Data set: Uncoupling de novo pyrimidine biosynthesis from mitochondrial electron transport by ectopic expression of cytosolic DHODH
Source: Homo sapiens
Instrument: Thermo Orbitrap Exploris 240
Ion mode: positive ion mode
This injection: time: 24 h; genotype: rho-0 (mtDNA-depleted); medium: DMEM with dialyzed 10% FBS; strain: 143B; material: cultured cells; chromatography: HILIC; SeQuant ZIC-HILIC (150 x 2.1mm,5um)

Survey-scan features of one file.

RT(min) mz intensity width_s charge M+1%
9.77 355.019 7.7e4 8 - -
9.77 612.072 6.9e4 10 - -
9.77 354.036 5.8e4 25 - -
9.78 779.702 6.1e5 52 - -
9.78 714.393 3.8e5 44 - -
9.78 715.144 2.4e5 43 - -
9.78 590.090 1.8e5 9 1 21
9.78 340.894 1.0e5 25 - -
9.80 234.077 3.4e5 110 - -
9.80 211.119 1.8e5 12 - -
9.82 659.748 2.1e5 19 - -
9.82 236.957 7.0e4 29 - -
9.83 779.611 6.5e5 71 - -
9.83 857.371 2.2e5 54 - -
9.83 285.069 9.8e4 9 - -
9.83 245.077 7.9e4 8 - -
9.83 744.590 6.9e4 23 - -
9.85 263.087 2.1e5 9 - -
9.85 188.116 6.0e4 8 - -
9.86 779.337 3.8e5 53 - -
9.86 248.077 2.7e5 8 1 12
9.86 857.571 2.0e5 47 - -
9.88 249.072 3.9e5 8 1 9
9.88 203.150 3.9e5 12 1 8
9.88 271.054 1.8e5 8 - -
9.88 659.517 9.1e4 37 - -
9.88 715.396 7.6e4 8 - -
9.88 79.405 6.2e4 57 - -
9.88 780.249 5.5e4 15 - -
9.89 778.063 6.5e4 7 - -
9.89 744.862 5.6e4 20 - -
9.91 857.270 1.9e5 28 2 69
9.93 194.085 1.0e6 4 - -
9.93 779.975 2.2e5 36 - -
9.94 714.560 1.1e6 59 - -
9.94 659.825 1.8e5 44 - -
9.94 364.203 1.2e5 11 2 30
9.94 857.170 1.2e5 36 - -
9.94 320.996 8.8e4 12 - -
9.94 506.958 7.8e4 11 - -
